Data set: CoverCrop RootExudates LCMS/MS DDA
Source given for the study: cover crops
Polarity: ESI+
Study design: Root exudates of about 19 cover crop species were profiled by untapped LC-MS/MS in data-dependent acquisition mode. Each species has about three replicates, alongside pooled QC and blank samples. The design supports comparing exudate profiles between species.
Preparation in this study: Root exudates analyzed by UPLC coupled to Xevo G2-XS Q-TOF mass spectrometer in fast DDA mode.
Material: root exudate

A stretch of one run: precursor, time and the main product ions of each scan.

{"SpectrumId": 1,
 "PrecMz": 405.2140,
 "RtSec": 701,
 "data": {"365.300": 550, "365.289": 526, "365.108": 645, "364.278": 478, "364.238": 597, "325.250": 573, "324.279": 597, "323.269": 454, "323.191": 454, "307.215": 478, "282.194": 1027, "281.196": 4423, "279.100": 478, "260.981": 526, "226.140": 1194, "225.125": 956, "222.086": 478, "217.196": 621, "215.146": 645, "213.088": 489, "213.077": 478, "212.117": 1697, "212.089": 597, "211.111": 9999, "209.112": 478, "203.061": 502, "200.116": 526, "199.114": 478, "197.092": 478, "180.964": 478, "161.139": 502, "159.090": 932, "145.024": 716, "141.130": 573, "123.119": 1003, "83.085": 478}}

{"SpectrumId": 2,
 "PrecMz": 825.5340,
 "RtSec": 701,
 "data": {"816.844": 5530, "810.085": 4041, "799.096": 6808, "798.007": 5530, "791.516": 5104, "781.396": 4891, "753.473": 6808, "728.018": 9999, "724.299": 4465, "702.322": 5104, "682.850": 4465, "660.905": 5743, "648.474": 4254, "607.334": 4254, "588.990": 4254, "563.091": 5317, "548.090": 4465, "528.297": 5104, "527.264": 6382, "522.906": 4678, "505.313": 4465, "481.215": 5530, "480.095": 7869, "351.206": 4254, "283.260": 4465, "241.123": 4891, "97.028": 4254}}

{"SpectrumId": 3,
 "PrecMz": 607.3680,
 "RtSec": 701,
 "data": {"596.266": 5895, "570.305": 5000, "567.204": 4822, "543.339": 4645, "481.062": 4106, "475.571": 6427, "463.298": 5358, "449.153": 4463, "440.232": 4286, "422.749": 4286, "417.246": 7858, "375.297": 4286, "351.317": 5000, "327.325": 9999, "323.157": 6249, "250.124": 6072, "239.095": 4106, "227.111": 6608, "222.890": 4645, "191.133": 6608, "131.109": 4645, "124.077": 5000, "112.093": 5000}}

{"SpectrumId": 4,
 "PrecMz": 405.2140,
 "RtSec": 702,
 "data": {"365.292": 382, "365.265": 421, "364.303": 593, "364.285": 402, "364.164": 536, "363.208": 574, "360.338": 459, "360.318": 382, "351.195": 402, "345.900": 440, "330.280": 402, "327.184": 516, "310.280": 459, "297.228": 593, "291.173": 555, "288.142": 382, "282.193": 382, "281.203": 1731, "281.187": 3662, "280.120": 382, "278.259": 382, "276.194": 593, "251.197": 421, "241.186": 707, "225.139": 1147, "225.126": 1839, "225.114": 566, "224.872": 478, "211.112": 9999, "209.127": 879, "196.084": 402, "185.133": 555, "169.102": 382, "169.028": 402, "95.087": 956, "83.091": 402}}

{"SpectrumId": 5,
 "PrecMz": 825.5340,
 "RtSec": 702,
 "data": {"825.536": 9999, "808.196": 246, "804.994": 468, "780.860": 375, "759.411": 328, "755.446": 375, "744.938": 421, "743.859": 269, "726.469": 234, "725.549": 258, "720.940": 211, "686.062": 749, "684.471": 480, "668.748": 363, "658.362": 246, "639.423": 246, "621.530": 468, "565.885": 246, "538.052": 258, "511.374": 234, "468.680": 211, "455.154": 211, "435.241": 351, "427.210": 281, "409.338": 328, "395.110": 433, "390.227": 222, "386.201": 211, "353.231": 375, "297.282": 246, "282.205": 480, "166.098": 503, "83.048": 211, "59.053": 222}}

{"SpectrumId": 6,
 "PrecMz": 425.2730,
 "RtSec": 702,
 "data": {"408.294": 1014, "407.210": 2462, "397.307": 966, "385.236": 869, "385.183": 9999, "384.243": 1883, "383.200": 1014, "366.210": 1835, "365.183": 917, "359.274": 869, "319.294": 1159, "299.194": 1062, "278.200": 1255, "264.160": 869, "226.132": 1207, "203.103": 869, "177.137": 1594, "163.105": 869, "158.100": 1062, "155.084": 1400, "142.951": 1400, "137.129": 869, "121.093": 869, "113.103": 1352, "108.045": 917, "80.951": 966, "74.101": 1255}}

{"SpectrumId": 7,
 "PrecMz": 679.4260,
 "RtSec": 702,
 "data": {"679.417": 9999, "661.491": 1467, "656.484": 4316, "644.527": 1005, "639.397": 1048, "637.398": 1508, "636.761": 4440, "622.562": 1090, "620.368": 1760, "617.417": 1048, "577.560": 1090, "553.333": 1508, "531.916": 1425, "477.138": 964, "399.239": 1382, "388.944": 1131, "355.332": 1048, "350.136": 964, "311.309": 964, "297.188": 1844, "297.131": 1131, "277.211": 1005, "248.067": 1718, "237.176": 1048, "211.119": 1927, "195.106": 1005, "193.117": 1382, "133.065": 964, "89.062": 964}}

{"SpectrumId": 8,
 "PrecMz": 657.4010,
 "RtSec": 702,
 "data": {"649.889": 5229, "640.423": 6766, "629.343": 3229, "614.365": 7844, "605.832": 6614, "599.265": 3539, "592.362": 5385, "588.347": 6922, "582.003": 5844, "543.670": 3229, "527.350": 5077, "490.325": 4614, "490.068": 3692, "447.468": 5385, "445.306": 3383, "419.245": 3383, "415.172": 3692, "354.181": 3692, "316.248": 3229, "299.214": 3076, "257.849": 3076, "232.156": 4922, "212.119": 4307, "211.126": 3692, "211.110": 3229, "197.135": 3692, "196.139": 9999, "153.131": 3229}}

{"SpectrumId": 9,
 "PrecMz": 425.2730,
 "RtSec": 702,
 "data": {"398.371": 3000, "385.272": 4168, "385.182": 4502, "350.320": 3334, "350.200": 3000, "343.137": 4833, "327.179": 3834, "296.143": 3000, "281.144": 4001, "263.227": 3000, "261.117": 8169, "256.019": 3334, "163.145": 3501, "161.131": 9999, "156.092": 3167, "147.054": 3000, "142.941": 3000, "139.918": 3000, "120.075": 3501, "81.065": 3167}}

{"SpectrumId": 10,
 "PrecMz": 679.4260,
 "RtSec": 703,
 "data": {"679.421": 9999, "651.410": 463, "650.437": 695, "643.959": 392, "638.386": 801, "638.298": 534, "636.379": 410, "618.976": 392, "616.406": 1122, "600.876": 570, "590.373": 392, "570.334": 463, "570.293": 534, "567.321": 410, "553.570": 410, "548.429": 1603, "519.394": 392, "503.899": 392, "468.320": 392, "354.260": 677, "281.202": 499, "280.229": 392, "254.257": 463, "201.124": 516, "140.073": 534}}

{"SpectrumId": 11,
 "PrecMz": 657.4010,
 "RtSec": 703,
 "data": {"640.441": 2911, "636.734": 8358, "636.379": 2658, "617.241": 3166, "607.390": 9999, "599.323": 2532, "595.146": 4686, "586.462": 4179, "577.198": 2658, "531.351": 3797, "517.782": 3797, "502.291": 3545, "499.243": 4303, "498.320": 2532, "490.233": 2786, "459.272": 3545, "438.272": 3166, "406.453": 2911, "388.842": 3418, "377.189": 3924, "376.224": 2658, "371.181": 3418, "341.143": 3545, "298.188": 3673, "297.190": 2658, "285.184": 5571, "274.186": 5571, "231.151": 5065, "214.154": 4686, "197.134": 2658, "196.138": 6581, "196.126": 2658, "175.078": 3039, "157.128": 4558}}

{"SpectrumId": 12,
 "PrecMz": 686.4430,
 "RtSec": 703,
 "data": {"686.449": 9999, "678.971": 224, "669.456": 886, "669.435": 587, "668.460": 467, "668.438": 536, "667.997": 162, "657.918": 162, "645.347": 174, "641.441": 473, "619.436": 211, "599.405": 498, "583.317": 149, "542.368": 740, "503.330": 205, "481.877": 149, "457.308": 174, "441.303": 272, "441.289": 494, "440.267": 236, "398.917": 187, "355.073": 305, "228.154": 236, "221.186": 435, "215.145": 274, "214.148": 243, "212.162": 417, "211.148": 330, "211.128": 211, "210.157": 243, "210.147": 730, "196.133": 423, "177.110": 187, "173.120": 156, "163.113": 149, "133.091": 309}}

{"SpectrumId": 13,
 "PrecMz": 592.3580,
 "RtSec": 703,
 "data": {"584.320": 3413, "574.409": 5059, "569.854": 3058, "551.241": 2823, "536.412": 8468, "457.857": 3176, "398.663": 3295, "398.355": 4940, "341.083": 4119, "337.279": 4352, "326.289": 4471, "325.150": 3058, "323.158": 9999, "323.138": 3058, "315.243": 3176, "280.214": 2823, "253.144": 3058, "252.092": 4119, "211.113": 4234, "175.134": 3295, "149.083": 4119, "140.077": 3646, "128.073": 3295, "81.037": 6944}}

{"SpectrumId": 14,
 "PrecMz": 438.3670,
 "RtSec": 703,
 "data": {"397.686": 520, "393.378": 481, "357.154": 1444, "343.091": 462, "338.311": 1078, "321.292": 731, "320.292": 9999, "303.296": 520, "302.304": 539, "302.289": 866, "302.037": 847, "292.302": 2059, "260.241": 943, "246.225": 500, "246.078": 462, "246.040": 500, "236.236": 981, "223.226": 462, "220.218": 770, "194.200": 547, "194.193": 1141, "175.009": 616, "170.004": 654, "166.164": 1059, "157.128": 847, "155.032": 635, "150.124": 462, "140.992": 731, "140.074": 577, "100.114": 2433, "100.107": 666, "95.092": 1039, "83.093": 1125, "83.089": 460, "82.075": 539, "81.065": 443}}

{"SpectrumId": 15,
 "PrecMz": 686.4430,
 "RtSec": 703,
 "data": {"686.447": 9999, "680.670": 163, "678.550": 170, "670.513": 163, "670.457": 403, "669.445": 1592, "668.445": 1182, "658.862": 304, "650.577": 191, "647.467": 163, "646.322": 170, "640.379": 170, "633.275": 177, "559.640": 170, "549.771": 212, "542.348": 446, "541.344": 255, "526.434": 241, "441.212": 163, "427.231": 354, "412.723": 198, "387.225": 163, "361.259": 170, "333.193": 297, "281.192": 198, "245.142": 361, "229.164": 170, "228.159": 276, "222.180": 170, "214.142": 587, "211.252": 156, "211.150": 354, "210.158": 857, "210.150": 1583, "196.142": 269, "183.117": 403}}

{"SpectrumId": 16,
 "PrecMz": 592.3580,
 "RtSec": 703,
 "data": {"592.361": 9999, "551.234": 558, "549.321": 608, "529.770": 659, "521.900": 684, "479.037": 583, "478.333": 532, "444.875": 633, "416.198": 659, "409.322": 735, "381.259": 735, "379.187": 786, "361.015": 735, "358.194": 558, "357.071": 709, "327.037": 608, "325.134": 709, "324.146": 583, "323.152": 3387, "322.214": 1191, "295.167": 709, "280.153": 608, "278.199": 760, "263.916": 532, "234.895": 532, "159.141": 836, "145.100": 633, "117.095": 1673, "109.108": 659, "97.081": 709}}

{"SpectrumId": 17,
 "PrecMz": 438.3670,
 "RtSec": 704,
 "data": {"383.110": 516, "375.677": 1031, "369.249": 454, "356.179": 475, "343.201": 516, "338.309": 557, "321.300": 3672, "320.297": 9999, "302.275": 928, "293.304": 867, "292.300": 743, "287.049": 495, "251.859": 640, "236.250": 1221, "236.106": 660, "227.004": 495, "213.008": 475, "208.213": 1898, "195.183": 784, "194.197": 908, "194.186": 949, "180.172": 495, "171.001": 969, "169.992": 701, "169.133": 846, "166.166": 1272, "152.139": 680, "137.139": 1093, "133.096": 804, "133.089": 846, "133.079": 1485, "128.959": 433, "127.151": 598, "100.109": 949, "95.085": 1011, "83.087": 1174}}

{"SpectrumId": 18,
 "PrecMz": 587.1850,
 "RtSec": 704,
 "data": {"573.346": 3678, "554.392": 2988, "554.359": 6549, "552.232": 6321, "547.353": 5401, "507.042": 3448, "503.283": 3218, "489.362": 3334, "489.306": 5975, "488.346": 5173, "487.452": 5173, "485.307": 4252, "481.224": 3218, "477.302": 4712, "423.249": 3906, "402.307": 4138, "265.199": 6586, "224.122": 4712, "215.038": 4024, "208.141": 4366, "175.130": 4252, "161.059": 9999, "161.017": 4024, "137.070": 3104}}

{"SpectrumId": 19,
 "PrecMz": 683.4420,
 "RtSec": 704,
 "data": {"683.434": 9999, "668.446": 3418, "650.451": 3894, "649.931": 3894, "649.440": 8026, "646.074": 3418, "644.904": 3178, "624.371": 3258, "556.359": 3098, "554.375": 4052, "529.003": 2385, "492.826": 2145, "483.321": 3576, "453.228": 2225, "446.264": 2543, "423.761": 2225, "385.167": 2623, "371.236": 1987, "350.172": 2067, "347.240": 3338, "323.271": 1987, "303.191": 1987, "300.189": 2623, "242.131": 2145, "228.161": 2145, "224.130": 2067, "211.119": 2145, "210.155": 4532, "208.136": 4052, "207.120": 2145, "204.183": 3576, "193.131": 2860}}

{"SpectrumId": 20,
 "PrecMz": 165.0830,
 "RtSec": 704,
 "data": {"163.059": 1727, "124.086": 9999, "123.078": 1352, "123.073": 1583, "121.063": 1802, "108.041": 1576, "107.069": 3753, "105.042": 1426, "103.062": 1802, "83.064": 3528, "83.058": 1426, "81.068": 1501, "77.046": 2178}}

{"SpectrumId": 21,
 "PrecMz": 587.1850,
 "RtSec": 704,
 "data": {"566.407": 8089, "549.367": 4117, "541.292": 6764, "491.418": 4117, "469.504": 3676, "459.259": 9999, "450.945": 3676, "433.190": 4264, "429.312": 4853, "422.918": 4410, "420.281": 3971, "419.281": 4707, "375.122": 6325, "354.128": 3823, "313.210": 5146, "310.318": 4853, "306.195": 4410, "284.070": 4561, "279.173": 3676, "223.155": 3676, "222.147": 5296, "205.050": 4853, "185.122": 5296, "147.105": 6764, "141.070": 4264, "136.071": 6178, "117.089": 5296, "115.072": 9121}}

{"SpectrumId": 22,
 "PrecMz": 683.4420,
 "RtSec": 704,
 "data": {"683.434": 8466, "678.451": 4505, "649.440": 6902, "649.422": 4083, "647.635": 4646, "643.437": 3942, "642.939": 3660, "640.422": 9999, "544.015": 7039, "533.680": 7746, "507.320": 6335, "479.249": 5772, "462.287": 8447, "420.231": 4787, "387.042": 7602, "371.222": 7884, "370.696": 3660, "350.225": 4364, "281.188": 3520, "253.168": 5068, "228.155": 6335, "221.126": 7183, "215.125": 3942, "213.109": 3942, "210.155": 5772, "207.036": 3801, "201.126": 3942, "200.139": 5631, "171.116": 3520, "125.063": 3520, "117.087": 3660, "102.100": 3942}}

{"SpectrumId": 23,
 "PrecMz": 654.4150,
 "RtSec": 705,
 "data": {"633.679": 4000, "621.417": 2842, "617.397": 2948, "613.363": 2527, "610.335": 2948, "609.276": 2211, "595.443": 2106, "570.143": 2106, "541.336": 2211, "538.425": 2211, "518.441": 2211, "473.283": 3264, "459.288": 2948, "459.271": 2421, "445.298": 2317, "437.285": 3473, "427.275": 4315, "396.241": 3370, "376.325": 2527, "297.163": 2421, "291.217": 2211, "214.153": 7840, "214.144": 3467, "212.117": 2527, "210.147": 9999, "196.134": 4212}}

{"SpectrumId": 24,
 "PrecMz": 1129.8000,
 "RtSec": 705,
 "data": {"1122.513": 4761, "1115.322": 5000, "1102.934": 7858, "1089.010": 5476, "1061.589": 9999, "1053.072": 4285, "1043.996": 4761, "1042.816": 5952, "967.270": 4761, "937.304": 4523, "848.349": 4523, "831.922": 6667, "814.325": 5000, "803.521": 5714, "726.456": 5238, "616.202": 4761, "598.390": 6429, "549.390": 5000}}

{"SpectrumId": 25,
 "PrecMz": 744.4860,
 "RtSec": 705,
 "data": {"744.483": 9999, "739.930": 272, "730.441": 311, "727.328": 259, "726.097": 298, "715.476": 686, "704.349": 246, "704.262": 323, "643.522": 311, "621.697": 466, "582.425": 272, "577.882": 285, "561.334": 323, "535.305": 259, "479.972": 505, "449.277": 246, "445.188": 246, "381.215": 233, "371.186": 246, "335.214": 363, "323.102": 427, "311.302": 285, "253.127": 699, "195.011": 634, "101.060": 233}}

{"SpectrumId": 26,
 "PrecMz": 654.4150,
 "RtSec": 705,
 "data": {"636.711": 2385, "636.068": 2110, "633.394": 2476, "632.070": 2202, "628.733": 6237, "620.412": 6698, "614.310": 2385, "614.246": 2202, "592.377": 2843, "587.428": 3027, "572.971": 2202, "565.228": 2476, "527.346": 2202, "499.359": 2202, "481.362": 4587, "466.326": 2567, "460.279": 4493, "446.698": 2385, "443.282": 2385, "441.296": 3668, "433.665": 2476, "428.321": 2659, "393.159": 2293, "335.260": 2476, "331.175": 2751, "314.194": 2110, "228.162": 4493, "214.150": 6885, "210.159": 9999, "210.146": 6602, "200.096": 3668, "196.143": 2567, "193.133": 2476, "175.134": 3762, "139.037": 3119}}

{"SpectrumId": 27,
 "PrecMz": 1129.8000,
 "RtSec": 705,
 "data": {"1125.340": 3772, "1108.997": 1698, "1096.129": 2075, "1089.097": 2075, "1086.218": 2546, "1072.004": 1981, "1039.234": 2829, "1038.854": 9999, "1034.372": 1981, "985.512": 1698, "958.486": 2452, "953.625": 1981, "899.073": 2264, "782.522": 2169, "714.498": 1698, "599.656": 3678, "566.908": 2075, "361.290": 2264}}

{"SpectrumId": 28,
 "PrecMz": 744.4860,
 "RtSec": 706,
 "data": {"744.483": 9999, "701.981": 526, "696.867": 450, "691.406": 713, "685.479": 230, "677.299": 384, "671.627": 329, "667.330": 570, "660.406": 285, "660.292": 274, "658.798": 263, "655.435": 219, "555.295": 329, "528.276": 230, "510.375": 263, "465.358": 296, "454.353": 241, "337.224": 263, "312.999": 252, "301.215": 252, "283.058": 274, "224.111": 274, "211.104": 230, "195.009": 515, "168.118": 581, "131.109": 230, "56.004": 219}}

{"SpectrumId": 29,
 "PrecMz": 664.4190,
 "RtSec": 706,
 "data": {"629.361": 2830, "619.339": 2641, "611.514": 1982, "589.212": 2265, "578.218": 2265, "554.482": 2075, "420.303": 2265, "415.277": 2358, "389.224": 2169, "381.163": 1982, "378.784": 1982, "356.701": 3113, "327.180": 4812, "326.946": 2358, "323.022": 5000, "313.003": 3113, "309.282": 9999, "308.870": 2924, "307.272": 4812, "284.262": 1982, "281.263": 2547, "281.246": 5943, "281.185": 2265, "265.146": 2547, "177.114": 2547, "133.090": 4434, "115.071": 1886, "91.038": 1982}}

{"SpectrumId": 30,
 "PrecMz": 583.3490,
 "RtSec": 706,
 "data": {"566.390": 5321, "565.378": 8512, "565.315": 5532, "555.870": 9999, "554.371": 6168, "545.396": 4681, "542.271": 4470, "539.361": 6168, "539.156": 6597, "533.995": 6597, "505.270": 4256, "502.222": 5746, "452.341": 5532, "434.049": 5960, "409.027": 4042, "391.371": 4042, "386.264": 4042, "376.344": 6168, "375.943": 4042, "292.205": 4256, "276.196": 5321, "273.227": 4681, "191.127": 5321, "186.120": 7447, "175.135": 5960, "173.131": 8512, "143.169": 9791, "133.087": 6168, "131.071": 5107, "103.080": 4256, "83.085": 4470}}

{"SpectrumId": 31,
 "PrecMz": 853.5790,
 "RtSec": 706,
 "data": {"853.590": 9999, "848.192": 341, "818.580": 166, "808.465": 567, "807.984": 244, "804.997": 236, "795.967": 244, "795.310": 166, "783.980": 209, "783.407": 157, "764.972": 366, "719.307": 341, "714.364": 192, "670.441": 620, "654.473": 271, "627.387": 209, "597.791": 157, "554.371": 244, "534.234": 445, "479.268": 262, "449.153": 227, "416.152": 157, "385.131": 166, "308.215": 166, "293.825": 253, "281.183": 288, "210.057": 183, "177.117": 175}}

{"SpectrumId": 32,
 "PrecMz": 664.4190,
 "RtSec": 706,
 "data": {"652.520": 4108, "651.366": 9999, "643.413": 6430, "641.976": 4286, "625.377": 4465, "619.320": 5716, "608.408": 6786, "592.387": 5178, "536.439": 5360, "492.551": 6964, "490.358": 4286, "452.270": 4465, "448.273": 3752, "448.259": 3930, "447.425": 4821, "428.845": 5895, "405.297": 4286, "389.425": 3752, "375.948": 4286, "375.058": 4108, "371.188": 5360, "368.220": 5000, "352.191": 4286, "318.889": 4643, "314.179": 4286, "309.282": 7321, "296.166": 4465, "281.242": 6964, "281.189": 5360, "232.128": 5000, "147.068": 4465, "143.103": 4465}}

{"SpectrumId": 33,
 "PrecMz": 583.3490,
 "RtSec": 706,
 "data": {"566.447": 2451, "565.369": 2837, "555.355": 2000, "554.892": 2774, "554.376": 9999, "525.392": 1612, "520.641": 1806, "520.567": 1483, "498.305": 1548, "497.665": 1418, "480.530": 1806, "457.326": 1935, "427.183": 2000, "402.257": 1806, "374.129": 2000, "371.230": 4452, "369.174": 2451, "341.229": 1548, "338.348": 1548, "313.142": 1741, "305.277": 2193, "303.236": 1806, "287.116": 1483, "281.189": 1548, "273.147": 1418, "227.106": 1354, "205.079": 1612, "199.099": 2064, "193.091": 1354, "186.122": 2064, "147.106": 1806, "146.126": 1418, "133.091": 2624, "117.959": 1612, "116.078": 1418, "89.069": 1483}}

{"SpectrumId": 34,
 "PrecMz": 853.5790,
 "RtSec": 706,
 "data": {"838.564": 4262, "819.990": 4918, "795.519": 3443, "759.357": 3769, "735.451": 3115, "722.476": 4099, "717.744": 3606, "694.596": 2950, "689.447": 9999, "679.283": 3115, "652.930": 2950, "602.728": 3443, "592.323": 3115, "586.278": 3606, "579.427": 3115, "572.267": 2950, "570.204": 3278, "558.305": 3278, "483.237": 4262, "434.198": 8850, "178.163": 3606}}

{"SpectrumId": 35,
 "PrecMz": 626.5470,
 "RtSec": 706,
 "data": {"616.559": 6194, "604.911": 2089, "596.878": 2909, "586.307": 1864, "562.857": 1716, "483.772": 1716, "466.218": 1790, "459.327": 2985, "457.763": 1940, "415.260": 2536, "395.314": 2015, "383.906": 1716, "373.302": 2612, "352.968": 1716, "297.889": 1716, "283.270": 4254, "283.252": 2686, "279.178": 1642, "269.248": 4851, "249.157": 4254, "245.085": 1790, "229.097": 3506, "208.170": 1790, "203.147": 2612, "177.114": 2835, "174.121": 9999, "133.089": 4326, "108.077": 1790, "98.067": 2089, "89.063": 2985}}

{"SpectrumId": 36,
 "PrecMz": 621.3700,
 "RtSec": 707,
 "data": {"607.366": 6187, "586.668": 3173, "586.451": 3332, "581.233": 3808, "580.395": 3808, "578.668": 5077, "577.373": 3332, "575.169": 5553, "547.355": 3490, "546.466": 3966, "474.251": 6346, "451.357": 9999, "435.194": 3173, "421.733": 3808, "415.318": 3173, "349.829": 5870, "293.213": 3808, "278.221": 3014, "269.112": 4442, "255.156": 5711, "228.137": 3649, "181.121": 3490, "177.107": 3014, "83.081": 3173, "80.056": 6663}}

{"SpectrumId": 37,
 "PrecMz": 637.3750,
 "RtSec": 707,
 "data": {"627.059": 5791, "622.406": 3947, "620.324": 3158, "619.348": 4953, "615.718": 5397, "609.365": 3421, "595.323": 3554, "562.371": 3421, "561.363": 4341, "555.898": 3947, "549.328": 3947, "511.399": 5132, "509.357": 3684, "508.348": 3158, "491.332": 5000, "369.181": 9999, "367.141": 3158, "359.223": 8814, "355.207": 3291, "342.197": 4080, "294.155": 3028, "267.221": 5791, "246.046": 4871, "212.114": 3291, "211.206": 4473, "161.108": 2895, "101.098": 3817}}

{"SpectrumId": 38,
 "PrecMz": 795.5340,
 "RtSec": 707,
 "data": {"779.437": 1636, "777.497": 1818, "761.423": 3635, "759.549": 1727, "751.449": 2727, "738.432": 1909, "732.017": 1636, "696.069": 2727, "689.946": 2001, "686.320": 1636, "665.211": 1909, "646.184": 1818, "645.400": 2817, "637.804": 1818, "635.174": 2455, "632.336": 2181, "630.815": 2545, "600.928": 1727, "564.103": 1636, "545.565": 3181, "518.173": 3455, "495.300": 2727, "492.833": 9999, "416.270": 2091, "404.126": 1727, "377.182": 1909, "353.231": 1636, "299.024": 1727, "267.055": 2091, "159.102": 1818}}

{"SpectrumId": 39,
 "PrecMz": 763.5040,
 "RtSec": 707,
 "data": {"763.512": 9999, "746.461": 161, "730.410": 172, "723.447": 328, "722.462": 356, "722.382": 117, "721.428": 211, "705.715": 111, "692.557": 156, "654.866": 133, "644.404": 128, "593.390": 128, "578.258": 256, "576.770": 145, "563.378": 133, "561.363": 172, "524.716": 195, "486.351": 167, "429.292": 239, "371.650": 206, "363.153": 122, "314.194": 261, "260.164": 106, "253.219": 156, "252.160": 111, "232.166": 195, "227.112": 117, "191.130": 117, "171.100": 111, "111.122": 184}}

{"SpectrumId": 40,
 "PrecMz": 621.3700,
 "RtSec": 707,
 "data": {"604.573": 9999, "604.414": 1461, "604.390": 1988, "575.225": 1578, "575.103": 1403, "553.297": 1637, "496.840": 2806, "489.234": 1403, "479.333": 2806, "437.225": 1988, "432.268": 4325, "430.269": 1520, "426.880": 1403, "426.281": 3507, "406.249": 2338, "364.242": 1403, "353.130": 1520, "314.284": 1403, "281.195": 1695, "251.067": 1403, "181.089": 2221, "147.992": 1286, "87.046": 1637, "72.048": 1988}}
